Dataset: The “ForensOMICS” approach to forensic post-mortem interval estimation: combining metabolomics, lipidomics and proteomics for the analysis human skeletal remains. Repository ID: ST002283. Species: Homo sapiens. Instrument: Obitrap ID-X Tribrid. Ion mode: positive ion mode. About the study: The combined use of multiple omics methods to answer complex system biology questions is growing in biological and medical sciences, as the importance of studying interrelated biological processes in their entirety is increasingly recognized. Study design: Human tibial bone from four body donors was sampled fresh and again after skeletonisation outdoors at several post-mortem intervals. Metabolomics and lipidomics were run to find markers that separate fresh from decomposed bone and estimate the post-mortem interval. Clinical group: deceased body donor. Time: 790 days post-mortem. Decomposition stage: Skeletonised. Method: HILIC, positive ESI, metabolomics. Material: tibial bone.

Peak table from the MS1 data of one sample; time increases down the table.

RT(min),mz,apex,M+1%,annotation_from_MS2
1.94,625.4576,3.9e5,-,
1.95,717.0068,4.0e5,58,
1.95,587.4228,3.8e5,67,
1.95,565.4098,3.6e5,57,
1.97,609.4359,3.6e5,72,
1.97,747.5328,3.1e7,84,
1.97,725.5197,3.0e7,80,
1.97,689.4909,2.1e7,74,
1.97,667.4780,2.0e7,71,
1.97,533.7172,6.6e6,82,
1.97,519.0417,2.0e6,77,
1.97,549.3953,1.7e6,-,
1.97,173.4609,1.4e6,-,
1.97,509.6981,8.0e5,77,
1.97,653.4624,6.3e5,51,
1.97,735.5233,5.7e5,-,
1.97,381.3114,3.7e5,-,
1.98,631.4492,3.8e5,79,
1.99,769.5456,2.6e7,81,
1.99,711.5040,1.9e7,80,
1.99,791.5587,1.8e7,84,
1.99,733.5171,1.6e7,78,
1.99,813.5717,1.1e7,89,
1.99,548.3926,7.7e6,88,
1.99,651.4549,5.1e5,-,
1.99,946.1524,3.9e5,-,
2.00,755.5299,1.2e7,86,
2.00,777.5429,7.2e6,85,
2.00,835.5848,6.7e6,94,
2.00,453.3684,6.8e5,31,
2.00,675.4748,4.4e5,89,
2.01,251.1849,1.2e6,14,
2.02,543.0519,4.2e5,-,
2.02,216.1954,3.7e5,-,C12H26NO2+
2.03,779.0475,8.8e5,-,
2.03,564.4051,4.5e5,-,
2.04,549.7298,4.4e5,-,
2.05,524.3734,3.0e6,83,
2.05,226.1798,2.0e6,-,
2.05,326.3776,1.0e6,26,
2.05,126.0546,6.8e5,-,C6H8NO2+
2.05,244.1902,6.2e5,-,
2.05,363.2197,4.1e5,-,
2.06,563.0676,6.6e6,92,
2.06,539.0487,4.4e6,83,
2.08,577.7430,7.8e6,93,
2.09,592.4183,8.7e6,100,
2.09,879.6106,7.1e6,94,
2.09,821.5691,6.9e6,86,
2.09,799.5561,6.9e6,89,
2.09,857.5976,6.8e6,93,
2.09,553.7239,5.5e6,103,
2.09,901.6237,4.7e6,98,
2.09,843.5817,4.3e6,100,
2.10,607.0937,6.6e6,100,
2.10,568.3991,4.8e6,96,
2.13,651.1199,8.1e6,90,
2.13,636.4444,7.0e6,107,
2.13,621.7689,7.0e6,103,
2.13,612.4253,6.6e6,96,
2.13,583.0746,6.0e6,98,
2.13,597.7499,6.0e6,100,
2.13,665.7955,5.3e6,112,
2.13,627.1008,5.1e6,124,
2.13,887.6080,4.5e6,99,
2.13,923.6365,4.1e6,126,
2.13,865.5947,4.1e6,116,
2.13,945.6498,4.0e6,104,
2.13,909.6210,3.8e6,95,
2.13,967.6629,3.6e6,108,
2.13,931.6344,3.2e6,94,
2.13,989.6763,3.0e6,110,
2.13,953.6477,2.3e6,84,
2.13,237.1690,4.3e5,-,
2.13,688.4827,3.6e5,60,
2.14,680.4709,3.7e6,120,
2.14,641.7762,3.5e6,102,
2.14,695.1460,2.8e6,105,
2.14,656.4517,2.7e6,104,
2.14,709.8216,2.1e6,90,
2.14,671.1272,1.8e6,106,
2.14,685.8024,1.2e6,114,
2.14,724.4972,1.0e6,124,
2.14,997.6744,7.6e5,60,
2.14,739.1725,7.0e5,86,
2.14,976.6639,6.2e5,-,
2.14,221.1378,4.7e5,-,C10H21O5+
2.14,243.1198,4.5e5,-,
2.14,754.1821,3.7e5,-,
2.15,700.4777,7.0e5,135,
2.15,518.0362,3.8e5,-,
2.17,272.1850,1.5e6,15,C14H26NO4+
2.17,294.1670,4.6e5,-,
2.18,268.1748,4.3e5,-,
2.19,326.3774,3.3e6,24,C22H48N+
2.19,261.1227,8.0e5,15,C14H17N2O3+
2.19,126.0546,6.5e5,-,C6H8NO2+
2.19,209.1378,5.1e5,-,
2.19,363.2022,4.3e5,23,C18H27N4O4+
2.19,386.2748,4.0e5,-,C17H40NO8+
